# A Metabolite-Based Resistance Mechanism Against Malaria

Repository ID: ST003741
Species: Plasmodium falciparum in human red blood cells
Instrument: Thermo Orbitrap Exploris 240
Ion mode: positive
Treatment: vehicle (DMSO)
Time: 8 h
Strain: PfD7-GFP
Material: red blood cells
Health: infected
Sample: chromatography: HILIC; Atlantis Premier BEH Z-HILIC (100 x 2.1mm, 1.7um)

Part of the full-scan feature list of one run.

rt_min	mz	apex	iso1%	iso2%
15.90	892.2331	4.9e5	-	-
15.90	892.1154	4.5e5	-	-
15.90	844.1068	4.4e5	-	-
15.90	797.7379	4.2e5	-	-
15.90	896.8189	3.4e5	-	-
15.90	813.2154	3.2e5	-	-
15.90	894.1130	3.2e5	-	-
15.90	889.1749	3.2e5	-	-
15.90	798.4205	3.1e5	-	-
15.90	887.4666	2.9e5	-	-
15.90	93.4945	2.6e5	-	-
15.90	98.9614	2.5e5	-	-
15.90	885.3498	1.9e5	122	-
15.91	800.1019	4.8e5	-	-
15.91	802.2602	4.6e5	-	-
15.91	896.7602	4.2e5	-	-
15.91	857.6688	3.7e5	-	-
15.91	888.2922	3.4e5	-	-
15.91	93.4760	3.3e5	-	-
15.91	813.2671	2.6e5	-	-
15.91	754.9472	1.5e5	-	-
15.93	796.2099	4.9e5	-	-
15.93	838.7759	4.6e5	-	-
15.93	798.4731	4.3e5	-	-
15.93	893.9364	3.4e5	-	-
15.93	887.2322	3.3e5	-	-
15.93	797.6334	3.2e5	-	-
15.93	796.5260	3.2e5	-	-
15.93	845.8849	2.7e5	-	-
15.93	756.3498	2.4e5	-	-
15.93	794.3671	2.3e5	-	-
15.93	887.8803	2.3e5	-	-
15.94	857.3681	5.3e5	-	-
15.94	794.8947	4.4e5	-	-
15.94	887.4097	4.1e5	-	-
15.94	850.1125	3.5e5	68	-
15.94	892.8786	3.5e5	-	-
15.94	840.7770	3.4e5	-	-
15.94	93.4698	2.9e5	-	-
15.94	896.9368	2.8e5	-	-
15.94	797.6837	2.7e5	-	-
15.94	762.0973	2.6e5	-	-
15.94	88.5621	2.5e5	-	-
15.94	756.2999	2.2e5	-	-
15.94	714.5584	2.1e5	-	-
15.94	88.5796	2.0e5	-	-
15.94	102.1275	1.6e5	-	-
15.96	839.4440	4.3e5	-	-
15.96	838.3289	4.0e5	-	-
15.96	805.5837	4.0e5	-	-
15.96	891.5871	3.2e5	-	-
15.96	858.1145	3.1e5	-	-
15.96	837.1089	2.3e5	-	-
15.96	760.0474	2.2e5	-	-
15.96	800.4196	2.2e5	-	-
15.96	839.8886	2.1e5	-	-
15.96	847.1632	2.1e5	-	-
15.96	758.4006	2.1e5	-	-
15.96	887.7044	2.0e5	-	-
15.96	800.3157	1.9e5	-	-
15.97	798.0007	5.5e5	-	-
15.97	794.8412	4.9e5	-	-
15.97	839.8323	3.7e5	-	-
15.97	858.3937	2.9e5	-	-
15.97	885.5773	2.7e5	-	-
15.97	837.3304	2.6e5	-	-
15.97	802.6304	2.4e5	-	-
15.97	836.3853	2.2e5	-	-
15.97	805.8468	1.9e5	-	-
15.99	794.9459	4.4e5	-	-
15.99	838.4418	3.6e5	-	-
15.99	755.0497	3.4e5	-	-
15.99	893.5301	3.1e5	-	-
15.99	813.1622	2.9e5	-	-
15.99	857.1674	2.4e5	-	-
15.99	887.7623	1.9e5	-	-
16.00	844.6633	4.9e5	-	-
16.00	841.9432	3.7e5	-	-
16.00	805.5304	2.7e5	-	-
16.00	804.5217	1.9e5	-	-
16.00	849.9410	1.4e5	-	-
16.02	838.2191	5.5e5	-	-
16.02	759.6521	4.4e5	-	-
16.02	846.6640	4.1e5	-	-
16.02	799.6834	2.7e5	-	-
16.02	840.8329	2.6e5	-	-
16.02	845.9964	2.4e5	-	-
16.02	838.5529	2.3e5	-	-
16.02	721.5736	1.9e5	-	-
16.03	759.3017	5.3e5	-	-
16.03	846.9412	5.0e5	-	-
16.03	890.2923	3.0e5	-	-
16.03	858.2257	2.7e5	-	-
16.03	848.8294	2.0e5	-	-
16.03	843.1113	1.8e5	-	-
16.03	893.6458	1.5e5	-	-
16.05	842.6100	4.1e5	-	-
16.05	723.1440	2.6e5	-	-
16.05	843.1650	2.5e5	-	-
16.05	846.5515	2.4e5	-	-
16.05	723.4310	2.1e5	-	-
16.05	813.4261	2.0e5	-	-
16.05	798.8421	1.8e5	-	-
16.05	847.7189	1.4e5	-	-
16.07	838.9423	4.7e5	-	-
16.07	842.0548	4.3e5	-	-
16.07	837.8888	4.1e5	-	-
16.07	799.7872	3.7e5	-	-
16.07	893.7015	3.1e5	-	-
16.07	887.5269	2.9e5	-	-
16.07	837.0538	2.6e5	-	-
16.07	723.3832	2.5e5	-	-
16.07	795.0534	2.0e5	-	-
16.07	846.4950	1.8e5	-	-
16.07	688.5926	1.8e5	-	-
16.07	844.8846	1.6e5	-	-
16.08	723.2877	4.9e5	-	-
16.08	794.1030	4.2e5	-	-
16.08	794.7355	4.1e5	-	-
16.08	757.7519	1.8e5	-	-
16.08	93.5068	1.1e5	-	-
16.10	721.5262	3.4e5	-	-
16.10	795.9475	3.1e5	-	-
16.10	798.9458	2.3e5	-	-
16.10	836.9962	2.2e5	-	-
16.10	889.4681	2.2e5	-	-
16.10	847.2187	2.1e5	-	-
16.10	813.0561	1.7e5	-	-
16.10	892.8212	1.6e5	-	-
16.11	756.3001	3.1e5	-	-
16.11	758.0016	2.7e5	-	-
16.11	762.1972	2.4e5	-	-
16.11	762.2484	2.4e5	-	-
16.11	847.9973	2.2e5	-	-
16.11	849.3290	2.1e5	-	-
16.11	846.0524	1.9e5	-	-
16.11	848.1057	1.7e5	-	-
16.11	378.0572	1.7e5	-	-
16.13	888.2336	4.9e5	-	-
16.13	896.5243	4.7e5	-	-
16.13	850.3918	4.4e5	-	-
16.13	723.3353	3.5e5	-	-
16.13	845.7751	2.9e5	-	-
16.13	799.7357	2.7e5	-	-
16.13	800.3135	2.4e5	-	-
16.13	894.3477	1.4e5	-	-
16.14	850.5031	3.7e5	-	-
16.14	841.8889	3.5e5	-	-
16.14	838.6093	3.3e5	120	-
16.14	839.7768	3.2e5	-	-
16.14	842.9994	2.7e5	129	-
16.14	760.1976	2.5e5	-	-
16.14	845.8853	2.5e5	-	-
16.14	837.3861	2.4e5	-	-
16.14	795.5796	2.2e5	-	-
16.14	892.3521	2.2e5	-	-
16.14	755.6013	1.2e5	-	-
16.16	800.0495	4.5e5	-	-
16.16	890.0582	3.8e5	-	-
16.16	759.9972	2.8e5	-	-
16.16	800.3655	2.6e5	-	-
16.16	887.0535	1.5e5	-	-
16.17	796.1578	5.6e5	-	-
16.17	858.1138	2.9e5	-	-
16.17	837.4413	2.4e5	-	-
16.17	805.8459	2.1e5	-	-
16.17	758.0517	2.0e5	-	-
16.17	889.0583	1.7e5	-	-
16.19	840.8885	4.6e5	-	-
16.19	759.5521	4.5e5	-	-
16.19	896.4660	3.9e5	-	-
16.19	894.4075	2.9e5	-	-
16.19	887.9386	2.4e5	-	-
16.19	757.7026	2.3e5	114	-
16.19	837.2747	2.3e5	-	-
16.19	888.5273	1.7e5	-	-
16.20	794.6295	5.4e5	-	-
16.20	798.1579	5.0e5	-	-
16.20	888.9407	3.2e5	-	-
16.20	760.2477	2.7e5	-	-
16.20	88.5679	2.7e5	-	-
16.20	844.1075	2.7e5	-	-
16.20	888.8806	2.3e5	-	-
16.20	755.1986	1.8e5	-	-
16.20	93.5068	1.1e5	-	-
16.22	779.6090	5.0e5	-	-
16.22	759.1499	4.0e5	-	-
16.22	723.1924	3.5e5	-	-
16.22	839.4431	3.4e5	-	-
16.22	796.5270	3.0e5	-	-
16.22	891.4691	2.5e5	-	-
16.22	894.2891	2.1e5	-	-
16.22	793.1032	2.0e5	-	-
16.22	801.2077	1.4e5	-	-
16.23	721.0967	4.5e5	-	-
16.23	839.4984	3.8e5	-	-
16.23	887.4672	3.0e5	-	-
16.23	793.2619	3.0e5	-	-
16.23	756.9507	2.8e5	-	-
16.23	798.6840	2.5e5	-	-
16.23	757.9012	2.4e5	-	-
16.23	892.8202	1.7e5	-	-
16.23	812.9515	1.7e5	-	-
16.25	838.7206	4.7e5	-	-
16.25	797.7895	4.2e5	-	-
16.25	888.3524	3.4e5	-	-
16.25	891.5881	2.8e5	-	-
16.25	837.1641	2.7e5	-	-
16.25	795.3144	2.5e5	-	-
16.25	795.4730	2.0e5	-	-
16.25	895.4654	1.9e5	-	-
16.25	758.5009	1.7e5	-	-
16.25	688.4562	1.7e5	-	-
16.25	98.9679	1.5e5	-	-
16.25	802.6280	1.2e5	-	-
16.27	844.7187	5.0e5	-	-
16.27	838.2742	4.9e5	-	-
16.27	893.8184	3.2e5	-	-
16.28	850.4485	4.1e5	-	-
16.28	754.2975	2.2e5	-	-
16.28	755.1494	1.6e5	-	-
16.28	756.9011	1.2e5	-	-
16.30	802.1547	3.5e5	-	-
16.30	794.9988	3.3e5	-	-
16.30	714.7253	2.3e5	-	-
16.31	838.3308	3.3e5	-	-
16.31	885.5227	3.1e5	-	-
16.31	759.0994	2.4e5	-	-
16.31	843.0545	2.3e5	-	-
16.31	795.6834	2.1e5	-	-
16.31	896.9959	2.1e5	-	-
16.31	794.3148	2.1e5	-	-
16.31	892.3519	1.9e5	-	-
16.31	796.6317	1.8e5	-	-
16.31	889.4678	1.6e5	-	-
16.31	762.0990	1.5e5	-	-
16.33	721.4778	4.8e5	-	-
16.33	890.3520	4.4e5	-	-
16.33	756.4006	3.4e5	-	-
16.33	796.6839	2.9e5	-	-
16.33	858.2268	2.8e5	-	-
16.33	813.2675	2.7e5	-	-
16.33	887.7618	2.5e5	-	-
16.33	758.7014	2.5e5	-	-
16.33	88.5738	2.4e5	-	-
16.33	839.8330	2.3e5	-	-
16.33	93.4636	2.2e5	-	-
16.33	757.8016	2.0e5	-	-
16.33	723.9994	1.5e5	-	-
16.33	846.1627	1.5e5	-	-
16.34	846.8854	5.4e5	-	-
16.34	846.7741	5.3e5	-	-
16.34	799.8390	4.0e5	-	-
16.34	805.6359	3.9e5	-	-
16.34	800.2072	3.9e5	-	-
16.34	756.5000	3.9e5	-	-
16.34	839.6655	3.6e5	85	-
16.34	798.9462	3.0e5	-	-
16.34	794.1027	2.8e5	-	-
16.34	800.5241	2.7e5	-	-
16.34	794.4722	2.7e5	-	-
16.34	858.5044	2.5e5	-	-
16.34	723.4311	2.5e5	-	-
16.34	843.1639	2.3e5	-	-
16.34	894.2889	2.1e5	-	-
16.34	759.8981	1.8e5	-	-
16.36	802.4184	4.2e5	-	-
16.36	797.5803	4.1e5	-	-
16.36	799.8910	3.5e5	-	-
16.36	805.7934	3.5e5	-	-
16.36	796.0001	3.3e5	-	-
16.36	756.5505	3.1e5	-	-
16.36	838.5526	2.9e5	-	-
16.36	892.4686	2.1e5	-	-
16.36	888.4687	1.8e5	-	-
16.36	757.8516	1.8e5	-	-
16.36	760.5469	1.6e5	-	-
16.36	98.9810	1.2e5	-	-
16.37	846.9955	4.0e5	-	-
16.37	805.6877	4.0e5	-	-
16.37	813.1098	3.9e5	-	-
16.37	756.3496	2.4e5	-	-
16.37	801.4158	2.1e5	-	-
16.37	885.4664	2.0e5	-	-
16.37	897.9952	1.9e5	-	-
16.37	804.8407	1.7e5	-	-
16.37	136.0615	1.3e5	-	-
16.37	305.3027	1.1e5	-	-
16.39	894.1715	3.9e5	-	-
16.39	887.2324	3.7e5	-	-
16.39	793.9439	3.1e5	-	-
16.39	850.5599	2.7e5	-	-
16.39	837.3864	2.0e5	-	-
16.39	845.8302	2.0e5	-	-
16.39	762.1971	1.9e5	-	-
16.39	847.9392	1.8e5	-	-
16.39	795.9468	1.8e5	-	-
16.40	888.3520	3.8e5	-	-
16.40	894.1122	3.5e5	-	-
16.40	838.4438	2.5e5	-	-
16.40	793.2072	2.3e5	-	-
16.40	836.9986	2.3e5	-	-
16.40	795.1051	2.2e5	-	-
16.40	893.5279	2.1e5	-	-
16.40	845.1630	1.5e5	-	-
16.40	93.4574	1.5e5	-	-
16.42	847.0529	4.2e5	-	-
16.42	850.3360	3.5e5	-	-
16.42	758.1004	3.4e5	-	-
16.42	839.3320	2.8e5	-	-
16.42	885.6862	2.6e5	-	-
16.42	793.8409	2.5e5	-	-
16.42	843.1090	2.3e5	-	-
16.42	688.6381	2.1e5	-	-
16.42	889.1749	2.0e5	-	-
16.44	858.1710	3.4e5	-	-
16.44	793.1551	2.3e5	-	-
16.44	759.8500	2.1e5	-	-
16.44	813.4241	2.1e5	-	-
16.44	849.1051	1.8e5	115	-
16.45	838.1082	5.5e5	-	-
16.45	837.9419	4.7e5	-	-
16.45	850.1680	3.8e5	-	-
16.45	802.4712	3.4e5	-	-
16.45	885.6324	2.8e5	-	-
16.45	850.5031	2.7e5	-	-
16.45	760.0472	2.6e5	-	-
16.45	837.5537	2.5e5	-	-
16.45	802.5767	2.4e5	-	-
16.45	756.9507	2.3e5	-	-
16.45	837.4989	1.9e5	-	-
16.45	102.1275	1.6e5	-	-
16.45	896.8778	1.5e5	-	-
16.47	844.2738	5.1e5	-	-
16.47	844.7186	3.7e5	-	-
16.47	799.6316	3.5e5	-	-
16.47	721.0486	3.4e5	-	-
16.47	723.3352	3.3e5	-	-
16.47	888.9975	3.2e5	-	-
16.47	839.6093	2.8e5	102	-
16.48	844.3296	5.2e5	30	-
16.48	800.3128	4.9e5	-	-
16.48	891.2940	4.3e5	-	-
16.48	797.5797	4.1e5	-	-
16.48	805.7406	3.2e5	-	-
16.48	845.9398	2.5e5	-	-
16.48	894.4650	2.5e5	-	-
16.48	792.2092	2.4e5	-	-
16.48	760.0971	2.4e5	-	-
16.48	88.5562	2.3e5	-	-
16.48	795.2104	2.2e5	-	-
16.48	887.5847	2.2e5	-	-
16.48	846.1640	2.2e5	-	-
16.48	894.3480	1.9e5	-	-
16.50	721.4304	5.2e5	-	-
16.50	889.9403	4.9e5	-	-
16.50	891.4091	3.4e5	-	-
16.50	837.2207	3.0e5	-	-
16.50	843.2749	3.0e5	-	-
16.50	688.5019	2.8e5	-	-
16.50	803.4678	2.4e5	-	-
16.50	892.5857	2.3e5	-	-
16.51	798.9989	3.8e5	-	-
16.51	894.2308	3.5e5	-	-
16.51	848.1617	2.6e5	-	-
16.51	755.3484	2.5e5	-	-
16.51	847.2178	2.3e5	-	-
16.51	895.2876	2.2e5	-	-
16.51	847.9961	2.2e5	-	-
16.51	760.1477	2.0e5	-	-
16.53	813.3202	3.9e5	-	-
16.53	793.8919	3.2e5	-	-
16.53	759.9481	2.6e5	-	-
16.53	755.1497	2.4e5	-	-
16.53	837.4404	2.4e5	-	-
16.53	892.5266	2.2e5	-	-
16.53	765.4538	2.1e5	-	-
16.53	813.3714	1.7e5	-	-
16.55	800.3664	4.4e5	-	-
16.55	799.9966	4.3e5	-	-
16.55	797.6313	3.2e5	-	-
16.55	890.2931	2.7e5	-	-
16.55	857.1679	2.7e5	-	-
16.55	779.3348	2.1e5	-	-
16.56	843.3860	5.5e5	-	-
16.56	800.1543	4.0e5	46	-
16.56	892.9374	3.5e5	80	-
16.56	838.4980	3.3e5	-	-
16.56	801.4181	3.2e5	-	-
16.56	756.6001	2.5e5	-	-
16.56	794.5242	2.0e5	-	-
16.56	837.3311	2.0e5	123	-
16.56	836.3315	2.0e5	-	-
16.58	842.1105	5.1e5	-	-
16.58	779.5176	4.8e5	-	-
16.58	887.9978	3.9e5	-	-
16.58	839.2218	3.6e5	137	-
16.58	850.3362	2.8e5	-	-
16.58	858.3932	2.7e5	-	-
16.58	889.2358	2.6e5	-	-
